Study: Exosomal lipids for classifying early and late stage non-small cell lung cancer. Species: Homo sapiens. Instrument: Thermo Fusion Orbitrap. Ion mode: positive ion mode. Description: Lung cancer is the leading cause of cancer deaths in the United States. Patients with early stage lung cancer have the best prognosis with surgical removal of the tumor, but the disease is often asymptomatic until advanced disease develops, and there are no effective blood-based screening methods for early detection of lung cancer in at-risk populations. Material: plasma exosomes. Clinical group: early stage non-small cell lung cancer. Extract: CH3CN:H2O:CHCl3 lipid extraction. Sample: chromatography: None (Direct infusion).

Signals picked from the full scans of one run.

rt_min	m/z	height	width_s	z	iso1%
2.21	225.112	7.0e4	43	-	-
2.21	251.164	6.3e4	22	-	-
2.21	693.484	4.9e4	27	-	-
2.21	204.084	3.8e4	33	-	-
2.49	203.085	1.3e5	18	-	-
2.49	204.093	7.0e3	23	1	24
2.49	202.081	1.5e3	35	-	-
2.49	201.065	4.6e2	29	-	-
2.49	218.073	3.6e2	29	-	-
2.49	201.077	3.2e2	29	-	-
2.59	205.101	2.3e3	35	-	-
2.59	192.093	9.1e2	35	-	-
2.69	201.070	2.2e3	35	-	-
2.69	219.080	5.9e2	29	-	-
2.79	189.070	3.7e3	35	1	19
2.79	200.062	1.4e3	35	-	-
2.79	214.065	1.1e3	35	-	-
2.79	190.065	9.0e2	35	-	-
2.79	216.081	7.7e2	35	-	-
3.17	647.459	5.0e5	135	1	48
3.17	881.757	3.4e5	17	-	-
3.17	669.441	4.3e4	65	-	-
3.26	499.905	5.0e4	54	-	-
3.35	513.387	5.8e4	70	-	-
3.35	760.219	4.9e4	43	-	-
3.35	638.572	3.7e4	38	-	-
3.44	573.161	4.2e4	54	-	-
3.53	546.831	5.8e4	103	-	-
3.53	313.971	5.1e4	59	-	-
3.53	645.466	4.8e4	38	-	-
3.53	719.854	4.7e4	54	-	-
3.53	598.848	4.5e4	54	-	-
3.53	562.816	3.8e4	32	-	-
3.53	709.825	3.7e4	43	-	-
3.53	388.128	3.7e4	32	-	-
3.53	624.236	3.3e4	38	-	-
3.62	855.741	1.4e5	49	-	-
3.62	824.769	7.9e4	54	-	-
3.62	490.869	6.4e4	97	-	-
3.62	909.787	5.1e4	49	-	-
3.62	217.107	4.4e4	43	-	-
3.62	663.855	4.2e4	48	-	-
3.62	844.739	4.2e4	43	-	-
3.62	794.606	4.1e4	44	-	-
3.62	860.667	4.1e4	32	-	-
3.62	852.713	3.9e4	86	-	-
3.62	703.867	3.6e4	48	-	-
3.62	904.693	3.6e4	32	-	-
3.62	557.915	3.6e4	44	-	-
3.62	811.561	3.5e4	54	-	-
3.62	381.298	3.3e4	32	-	-
3.62	759.588	3.3e4	43	-	-
3.62	218.920	3.3e4	48	-	-
3.71	628.859	4.9e4	92	-	-
3.71	616.816	4.6e4	119	-	-
3.71	204.093	3.4e4	27	-	-
3.80	881.757	4.8e5	172	-	-
3.80	702.413	5.0e4	183	-	-
3.80	441.298	4.7e4	151	-	-
3.80	880.824	4.2e4	75	-	-
3.80	871.758	3.9e4	65	-	-
3.89	414.321	5.9e4	108	-	-
3.89	432.238	5.4e4	113	-	-
3.89	500.379	5.4e4	157	-	-
3.89	229.272	5.4e4	189	-	-
3.89	884.776	4.4e4	27	-	-
3.89	542.327	4.0e4	75	-	-
3.89	478.844	3.8e4	54	-	-
3.98	640.833	7.2e4	97	-	-
3.98	472.902	6.1e4	97	-	-
3.98	583.879	6.0e4	167	-	-
3.98	709.136	4.4e4	92	-	-
3.98	708.820	4.3e4	59	-	-
3.98	610.915	4.1e4	43	-	-
4.07	376.298	7.5e4	140	-	-
4.07	614.819	7.1e4	264	-	-
4.07	515.891	7.0e4	97	-	-
4.07	236.113	6.6e4	275	-	-
4.07	270.978	6.4e4	113	-	-
4.07	711.548	5.6e4	140	-	-
4.07	436.870	5.5e4	97	-	-
4.07	458.824	5.3e4	135	-	-
4.07	780.554	4.9e4	38	-	-
4.07	854.584	4.5e4	81	-	-
4.07	474.940	4.0e4	86	-	-
4.16	902.817	4.9e5	124	-	-
4.16	737.546	7.1e4	280	-	-
4.16	568.387	7.0e4	356	-	-
4.16	447.904	6.6e4	323	-	-
4.16	685.415	6.5e4	119	-	-
4.16	560.872	6.1e4	97	-	-
4.16	869.700	5.1e4	178	-	-
4.16	692.625	5.0e4	285	-	-
4.16	444.405	4.7e4	75	-	-
4.16	483.878	4.6e4	75	-	-
4.16	696.607	4.6e4	97	-	-
4.16	612.181	4.1e4	86	-	-
4.25	786.601	6.2e5	119	-	-
4.25	900.801	3.0e5	124	-	-
4.25	855.741	1.6e5	65	-	-
